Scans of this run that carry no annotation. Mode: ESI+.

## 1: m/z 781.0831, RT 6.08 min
779.537 4
778.535 6
757.552 6
756.552 6
185.076 6
184.073 100
125.000 3

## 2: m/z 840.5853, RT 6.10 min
840.596 48
782.568 100
655.555 3
184.073 15

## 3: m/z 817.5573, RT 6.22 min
817.562 15
811.591 2
810.579 11
809.582 18
808.575 22
807.569 28
806.565 100
770.488 2
769.478 18
759.574 2
645.487 15
623.510 3
478.338 2
185.078 2
184.073 26

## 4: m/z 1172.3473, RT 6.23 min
832.623 3
832.572 8
807.568 14
806.565 100
804.568 3
782.569 5
756.525 4
733.579 6
732.557 38
184.072 12

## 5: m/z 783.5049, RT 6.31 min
781.064 6
497.342 2
185.076 36
184.073 100
125.000 7
86.098 3

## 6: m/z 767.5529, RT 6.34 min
760.575 3
759.572 57
758.569 65
626.513 100
625.510 19
624.506 22
184.073 17

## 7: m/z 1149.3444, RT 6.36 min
1149.335 7
783.572 7
782.567 52
781.553 8
780.555 9
760.573 2
759.573 17
758.567 100
184.073 10

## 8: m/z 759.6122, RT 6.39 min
757.143 8
576.505 2
497.343 3
496.341 2
185.076 43
184.073 100
125.001 9
86.099 4

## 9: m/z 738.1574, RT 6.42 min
718.530 22
718.508 6
718.480 4
717.537 100
716.521 58
695.473 11
601.548 3
601.516 15
601.483 7
600.504 74
599.534 8
599.502 53
597.491 18
577.517 26
577.497 10
576.507 81
575.508 53
314.267 4
313.278 5
313.267 3

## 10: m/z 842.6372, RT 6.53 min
842.631 25
784.582 100
184.072 16

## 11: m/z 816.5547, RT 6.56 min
816.553 86
758.564 12
675.532 100
184.073 5

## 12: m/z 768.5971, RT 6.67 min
627.527 100
626.522 13
625.518 9
184.074 3

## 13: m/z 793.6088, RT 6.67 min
785.584 14
784.583 16
652.538 100
651.534 7
366.309 3
365.303 3
185.076 3
184.074 23

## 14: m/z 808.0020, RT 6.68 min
185.075 3
184.073 100
125.000 3

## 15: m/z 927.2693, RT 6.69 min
927.256 100
810.588 6
784.594 3
448.109 5
447.110 14
446.129 7
432.067 9
431.082 24
374.102 2
374.087 6
373.099 7
371.111 4
358.067 17
357.082 19
357.059 4
356.078 4
356.060 6
355.073 11
281.037 6
221.084 5
184.074 6

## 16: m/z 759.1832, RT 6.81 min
757.552 2
757.153 2
756.555 2
756.514 2
735.569 3
185.075 9
184.073 100
125.000 2

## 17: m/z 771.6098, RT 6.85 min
771.603 100
765.596 1
764.592 1
763.588 2
762.590 2
761.589 3
760.584 30
723.485 5
630.543 16
629.540 3
628.536 4
602.528 1
599.501 3
577.512 2
185.077 3
184.073 22

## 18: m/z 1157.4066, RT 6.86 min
835.617 3
834.599 7
762.587 11
761.583 44
760.586 100
184.074 10

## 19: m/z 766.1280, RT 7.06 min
764.090 3
746.571 32
746.541 15
745.551 72
745.503 6
744.560 69
723.499 21
629.545 24
629.526 15
628.541 85
628.505 5
627.528 80
625.516 100
623.517 4
623.487 3
605.542 43
604.538 98
603.536 74
580.532 3
342.322 3
342.301 11
341.298 9
339.295 9
285.272 4
267.270 7
203.180 4
184.073 4
164.009 4

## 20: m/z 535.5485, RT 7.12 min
517.518 22
505.526 2
505.511 4
283.284 13
282.280 11
270.282 3
265.273 100
264.269 95
253.272 11
252.269 7

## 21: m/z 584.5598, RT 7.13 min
584.563 100
567.502 2
566.546 50
549.476 78
548.540 15
341.299 15
340.295 15
339.284 5
338.276 8
318.307 4
315.280 4
314.281 4
313.267 15
312.261 8
311.258 7
300.286 8
287.250 3
286.247 6
285.240 4
285.224 3
284.298 7
282.278 6
269.229 5
267.211 3
266.290 2
264.270 6
197.129 3
81.070 3

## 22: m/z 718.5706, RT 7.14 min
718.566 100
577.520 74
184.074 21

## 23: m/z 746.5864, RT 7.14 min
605.542 100
604.539 14
603.535 9

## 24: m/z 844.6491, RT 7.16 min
844.653 18
786.601 100
184.073 13

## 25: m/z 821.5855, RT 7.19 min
813.631 5
812.608 14
811.594 5
810.588 3
765.528 17
763.589 8
680.565 100
679.563 4
652.538 13
624.509 29
623.510 5
186.076 4
185.077 12
184.073 61

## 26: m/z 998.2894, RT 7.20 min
998.296 100
963.266 22
963.235 5
836.585 8
725.157 1
667.174 2
519.136 3
503.103 15
445.139 4
445.123 24
429.086 26
371.100 34
355.066 31
341.021 13
341.002 2
297.081 6
281.053 12
267.003 6
207.027 7
147.064 3

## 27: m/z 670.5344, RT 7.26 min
653.516 24
653.498 14
635.530 4
635.511 22
385.278 13
385.255 2
339.286 10
325.271 100
311.248 9
293.223 10
251.239 5
191.176 2
175.144 3
171.119 4
163.148 2
161.130 2
159.121 2
145.103 3
133.104 2
95.087 4

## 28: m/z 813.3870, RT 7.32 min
811.008 5
185.077 23
184.074 100
125.001 4

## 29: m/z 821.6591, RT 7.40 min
813.620 8
812.615 9
763.603 36
762.595 3
680.567 100
679.561 7
579.532 2
185.076 7
184.073 53

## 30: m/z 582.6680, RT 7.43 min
565.521 4
549.482 30
547.474 100
341.296 4
339.285 9
339.276 3
337.270 9
313.272 8
311.260 28
285.238 21
283.220 4

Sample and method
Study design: Mice fed a 5% ethanol diet for 10 days were injected with adenovirus expressing shRNA against Bmal1 or a control shRNA (Lacz) to test how Bmal1 knockdown affects liver metabolism. Liver tissue from each group was pooled. Pooled plasma, lipid standards and pooled experiment samples served as QC and standards.
Run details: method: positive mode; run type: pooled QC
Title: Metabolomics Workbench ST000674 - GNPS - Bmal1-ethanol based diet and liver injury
